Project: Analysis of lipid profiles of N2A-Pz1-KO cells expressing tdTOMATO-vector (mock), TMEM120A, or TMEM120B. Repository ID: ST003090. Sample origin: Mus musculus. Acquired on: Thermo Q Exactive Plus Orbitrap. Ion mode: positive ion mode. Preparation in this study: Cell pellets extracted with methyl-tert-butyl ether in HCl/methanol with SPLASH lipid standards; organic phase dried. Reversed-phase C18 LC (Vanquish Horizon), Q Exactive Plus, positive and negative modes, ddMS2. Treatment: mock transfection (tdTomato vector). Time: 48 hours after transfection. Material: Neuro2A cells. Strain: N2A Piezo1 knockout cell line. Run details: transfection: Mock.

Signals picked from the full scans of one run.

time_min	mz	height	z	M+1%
6.18	555.8889	2.1e5	-	-
6.51	425.1561	2.8e5	1	29
6.51	403.1745	1.5e5	-	-
6.53	420.2007	1.6e5	1	26
6.57	658.3913	1.2e5	-	-
6.59	500.2803	1.3e5	1	30
6.60	445.2324	1.5e5	-	-
6.60	430.2023	1.3e5	1	29
6.61	460.2684	4.8e5	1	28
6.61	369.1689	8.7e4	1	26
6.61	446.2528	1.3e5	1	28
6.61	385.1638	1.3e5	1	22
6.61	435.1577	7.3e4	-	-
6.62	425.1352	2.5e5	1	24
6.62	418.2214	2.3e5	1	24
6.62	360.9562	1.1e5	-	-
6.62	448.2128	9.6e4	-	-
6.62	378.2115	8.0e4	-	-
6.64	489.3031	3.1e5	-	-
6.66	446.2373	8.1e4	-	-
6.67	324.1410	1.1e5	-	-
6.68	389.2637	2.0e5	1	23
6.68	403.2795	1.1e5	1	28
6.68	350.9664	9.0e4	1	13
6.68	354.9392	2.2e5	1	11
6.70	302.1592	3.1e5	1	15
6.70	332.9937	2.2e5	1	11
6.74	466.1747	3.4e5	1	23
6.75	449.1481	1.4e5	-	-
6.79	348.9660	3.2e5	-	-
6.80	370.9116	2.1e5	-	-
6.86	348.3101	1.4e5	1	21
6.87	520.2640	7.8e4	1	25
6.93	316.2841	9.9e4	-	-
6.95	456.2349	1.3e5	1	28
6.96	311.1848	3.1e5	1	21
7.01	356.2788	1.1e5	1	22
7.02	317.2841	5.7e5	-	-
7.02	362.2872	2.8e5	1	18
7.02	361.2908	1.4e5	1	15
7.03	370.2945	1.1e5	1	23
7.06	420.2009	1.8e5	1	24
7.06	359.2057	8.0e4	-	-
7.13	328.0108	8.2e4	-	-
7.15	416.1091	1.1e5	-	-
7.18	414.1121	1.2e5	-	-
7.21	330.0078	7.3e4	-	-
7.22	686.4227	1.1e5	1	35
7.23	361.3417	8.1e4	-	-
7.28	431.2058	9.1e4	-	-
7.33	594.1596	1.1e5	-	-
7.35	332.2959	3.5e5	1	18
7.35	434.2437	1.7e5	1	15
7.36	306.2633	9.4e4	-	-
7.37	438.1959	1.4e5	-	-
7.37	334.2751	8.7e4	1	26
7.37	331.2996	8.4e4	1	19
7.38	488.2998	3.2e5	1	37
7.38	354.2843	2.5e5	-	-
7.38	528.3117	1.2e5	1	39
7.38	446.2528	1.1e5	1	31
7.39	437.1925	5.8e5	-	-
7.39	416.2423	3.5e5	1	27
7.39	301.2844	1.1e5	-	-
7.44	329.2290	7.2e4	-	-
7.44	307.2473	2.4e5	-	-
7.44	317.1716	8.3e4	-	-
7.45	324.2738	2.0e5	-	-
7.45	358.2219	8.7e4	-	-
7.61	388.3050	1.2e5	1	24
7.66	343.2949	2.6e5	1	20
7.66	366.2844	7.9e4	1	20
7.67	365.2769	7.9e4	-	-
7.68	488.3128	3.9e5	1	28
7.68	474.2973	3.6e5	1	29
7.68	431.2186	1.9e5	1	26
7.69	409.1743	4.7e5	1	20
7.69	404.2190	2.8e5	1	25
7.69	432.2500	2.1e5	1	25
7.69	453.1877	8.5e4	-	-
7.70	409.2366	3.9e5	1	27
7.72	382.3156	3.6e5	1	21
7.72	512.3341	7.4e4	-	-
7.73	484.2534	3.2e5	-	-
7.73	568.3472	8.0e4	-	-
7.74	448.2323	1.2e5	1	26
7.75	322.2581	2.6e5	1	18
7.75	554.3316	9.0e4	1	29
7.76	320.2425	1.2e5	1	15
7.76	332.2789	8.4e4	-	-
7.77	327.2134	1.2e5	1	21
7.77	485.2568	8.7e4	-	-
7.78	440.2764	2.2e5	1	22
7.80	302.3048	4.8e5	1	20
7.80	455.3868	2.9e5	-	-
7.80	616.1756	1.9e5	-	-
7.81	441.3713	1.3e5	-	-
7.82	311.1257	1.7e5	-	-
7.82	469.4025	1.7e5	-	-
7.82	370.2944	9.2e4	-	-
